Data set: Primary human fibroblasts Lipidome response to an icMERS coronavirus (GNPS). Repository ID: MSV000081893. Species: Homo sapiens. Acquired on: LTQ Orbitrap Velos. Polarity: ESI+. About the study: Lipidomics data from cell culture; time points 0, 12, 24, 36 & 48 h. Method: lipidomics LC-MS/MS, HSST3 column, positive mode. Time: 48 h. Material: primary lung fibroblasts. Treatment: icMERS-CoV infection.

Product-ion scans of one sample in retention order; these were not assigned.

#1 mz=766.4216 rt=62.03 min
mz: [184.073, 236.237, 252.268, 264.268, 282.278]
height: [0.433, 0.087, 0.128, 1.000, 0.113]

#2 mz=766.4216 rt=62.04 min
mz: [183.995, 264.247, 378.362, 406.417, 574.587, 586.665, 588.746, 604.750, 625.592, 641.765, 642.710, 707.661, 723.618, 747.926, 748.816, 749.704]
height: [0.077, 0.508, 0.047, 0.045, 0.049, 1.000, 0.146, 0.301, 0.490, 0.172, 0.070, 0.050, 0.114, 0.053, 0.098, 0.123]

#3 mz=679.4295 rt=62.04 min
mz: [97.912, 106.896, 163.874, 171.906, 184.073, 214.025, 237.736, 404.879, 433.340, 455.187, 511.241, 530.469, 549.308, 566.346, 567.355, 605.370, 619.658, 661.675]
height: [0.051, 0.058, 0.057, 0.056, 0.345, 0.051, 0.057, 0.068, 0.059, 0.120, 1.000, 0.055, 0.102, 0.075, 0.200, 0.070, 0.059, 0.142]

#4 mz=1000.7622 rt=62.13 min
mz: [126.968, 142.997, 183.951, 184.073, 223.747, 264.086, 378.031, 417.384, 596.543, 710.099, 749.585, 755.536, 843.623, 958.894]
height: [0.208, 0.232, 0.270, 1.000, 0.228, 0.280, 0.274, 0.229, 0.218, 0.265, 0.224, 0.274, 0.244, 0.255]

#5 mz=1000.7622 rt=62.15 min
mz: [390.327, 418.303, 605.728, 627.272, 640.731, 649.820, 658.804, 719.648, 760.776, 837.927, 922.915, 926.909, 941.090, 957.050, 968.897, 982.349, 983.067, 984.204]
height: [0.088, 0.076, 0.078, 0.082, 0.179, 0.082, 0.493, 0.296, 0.099, 0.107, 0.101, 0.100, 0.142, 0.112, 0.073, 0.183, 1.000, 0.108]

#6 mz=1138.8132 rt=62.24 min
mz: [283.324, 422.669, 447.145, 514.424, 526.529, 528.432, 556.566, 576.269, 611.626, 757.786, 999.404, 1054.079, 1076.291, 1077.390, 1103.963, 1111.926, 1114.503, 1121.233]
height: [0.191, 0.189, 0.202, 0.435, 0.207, 0.357, 0.319, 0.225, 0.176, 0.257, 0.200, 0.231, 0.225, 0.410, 0.219, 0.168, 0.269, 1.000]

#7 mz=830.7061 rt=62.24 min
mz: [164.008, 184.073, 185.076, 186.077, 787.559]
height: [0.056, 1.000, 0.213, 0.134, 0.050]

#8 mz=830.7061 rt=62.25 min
mz: [184.073, 668.778, 689.824, 771.679, 787.735, 812.802]
height: [0.097, 1.000, 0.052, 0.069, 0.194, 0.122]

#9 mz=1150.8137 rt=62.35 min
mz: [522.383, 524.776, 548.546, 748.739, 812.744, 827.908, 843.489, 854.900, 884.824, 1015.226, 1063.910, 1092.340, 1104.372, 1120.582, 1121.339, 1133.088, 1134.150, 1141.579]
height: [0.307, 0.337, 0.674, 0.337, 0.369, 0.302, 0.314, 0.331, 0.298, 0.347, 0.342, 1.000, 0.308, 0.441, 0.466, 0.977, 0.456, 0.395]

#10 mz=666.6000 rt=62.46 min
mz: [610.517, 630.777, 631.708, 648.140, 648.810, 649.703]
height: [0.048, 0.072, 0.068, 0.051, 1.000, 0.144]

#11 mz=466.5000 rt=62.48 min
mz: [298.347, 394.446, 408.463, 409.140, 434.499, 447.532, 448.473, 449.368]
height: [0.663, 0.213, 1.000, 0.066, 0.086, 0.044, 0.246, 0.055]

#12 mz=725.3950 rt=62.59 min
mz: [340.009, 351.371, 352.028, 364.304, 627.618, 706.919, 707.875, 708.505]
height: [0.215, 1.000, 0.046, 0.127, 0.064, 0.106, 0.253, 0.345]

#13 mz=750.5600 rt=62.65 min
mz: [184.073, 185.077, 186.077, 626.583]
height: [1.000, 0.250, 0.101, 0.081]

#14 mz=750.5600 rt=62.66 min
mz: [184.047, 184.999, 186.013, 361.390, 364.243, 387.309, 390.307, 392.370, 609.686, 626.672, 732.764]
height: [1.000, 0.268, 0.065, 0.062, 0.261, 0.132, 0.268, 0.151, 0.100, 0.471, 0.269]

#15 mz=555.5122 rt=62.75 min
mz: [145.062, 173.069, 201.117, 219.092, 243.217, 520.616, 536.647, 537.589, 538.583]
height: [0.058, 0.294, 1.000, 0.080, 0.047, 0.054, 0.079, 0.186, 0.156]

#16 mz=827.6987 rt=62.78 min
mz: [184.087, 686.745, 768.669, 809.822]
height: [1.000, 0.235, 0.185, 0.294]

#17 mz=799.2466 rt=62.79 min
mz: [184.071, 185.158, 658.859, 659.702, 677.711, 739.907, 740.757, 741.654, 742.763, 756.620, 757.641, 781.863, 782.846]
height: [1.000, 0.048, 0.043, 0.608, 0.040, 0.061, 0.338, 0.466, 0.049, 0.115, 0.216, 0.217, 0.117]

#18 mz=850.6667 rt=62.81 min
mz: [184.047, 667.734, 709.719, 763.557, 790.738, 791.714, 792.532, 832.848]
height: [1.000, 0.074, 0.540, 0.096, 0.373, 0.853, 0.041, 0.040]

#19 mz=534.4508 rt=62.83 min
mz: [268.316, 282.327, 284.302, 296.348, 366.424, 450.529, 474.574, 475.514, 478.531, 488.426, 498.684, 499.529, 502.651, 506.614, 515.628, 516.617, 517.512]
height: [0.192, 0.042, 0.281, 0.065, 0.044, 0.059, 0.076, 0.042, 0.080, 0.075, 0.070, 0.087, 0.061, 0.101, 0.295, 1.000, 0.181]

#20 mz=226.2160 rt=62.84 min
mz: [86.119, 100.097, 123.154, 141.156, 150.117, 166.128, 167.180, 180.225, 184.218, 208.170, 209.161]
height: [0.455, 0.400, 0.057, 0.265, 0.293, 0.458, 1.000, 0.077, 0.050, 0.314, 0.180]

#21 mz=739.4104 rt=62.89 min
mz: [340.049, 365.415, 370.446, 608.828, 720.788, 722.261]
height: [0.193, 1.000, 0.183, 0.116, 0.070, 0.609]

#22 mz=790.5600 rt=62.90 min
mz: [184.068, 185.083, 605.657, 649.776, 666.801]
height: [1.000, 0.127, 0.935, 0.068, 0.041]

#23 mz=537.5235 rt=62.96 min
mz: [141.118, 155.112, 169.074, 225.230, 239.225, 263.259, 268.293, 281.228, 282.191, 284.334, 297.285, 299.303, 504.211, 508.674, 518.653, 519.996, 520.679]
height: [0.048, 0.050, 0.048, 0.083, 0.049, 0.077, 0.052, 0.457, 0.202, 0.047, 0.084, 0.082, 0.306, 0.041, 0.162, 1.000, 0.043]

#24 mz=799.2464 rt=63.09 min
mz: [184.073, 185.077, 264.268, 265.271, 266.274]
height: [1.000, 0.116, 0.110, 0.160, 0.118]

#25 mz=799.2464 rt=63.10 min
mz: [184.041, 264.305, 265.316, 266.238, 615.761, 616.790, 617.720, 618.754, 619.897, 635.852, 636.831, 657.694, 739.590, 740.703, 741.831, 755.716, 780.832, 781.778]
height: [0.899, 0.187, 0.353, 0.155, 0.213, 0.498, 0.347, 0.642, 0.079, 0.131, 0.115, 0.071, 1.000, 0.350, 0.071, 0.166, 0.215, 0.482]

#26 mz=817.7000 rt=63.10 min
mz: [184.044, 184.998, 186.048, 799.824]
height: [1.000, 0.236, 0.063, 0.221]

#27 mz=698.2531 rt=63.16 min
mz: [149.045, 167.055, 207.032, 221.084, 225.043, 239.095, 281.051, 295.103, 299.061, 311.294, 312.297, 313.113, 355.070, 369.121]
height: [0.612, 0.175, 0.071, 1.000, 0.842, 0.612, 0.318, 0.413, 0.504, 0.088, 0.076, 0.077, 0.108, 0.198]

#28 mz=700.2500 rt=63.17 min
mz: [149.045, 167.055, 221.084, 222.084, 223.081, 225.042, 226.043, 227.039, 239.094, 240.095, 241.091, 281.050, 283.047, 295.103, 297.100, 299.061, 300.062, 301.058]
height: [0.812, 0.193, 1.000, 0.261, 0.348, 0.874, 0.251, 0.302, 0.618, 0.173, 0.211, 0.245, 0.152, 0.340, 0.210, 0.426, 0.190, 0.247]

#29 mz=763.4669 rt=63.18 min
mz: [184.081, 185.077, 186.125, 283.102, 322.042, 323.038, 378.388, 407.485, 408.488, 507.276, 579.595, 623.752, 640.788, 745.879, 746.958, 747.584]
height: [0.873, 0.166, 0.065, 0.044, 0.216, 0.066, 0.046, 0.381, 1.000, 0.075, 0.059, 0.173, 0.202, 0.133, 0.277, 0.275]

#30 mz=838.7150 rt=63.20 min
mz: [146.982, 184.073, 654.613, 655.619, 779.611]
height: [0.175, 0.673, 0.123, 1.000, 0.452]
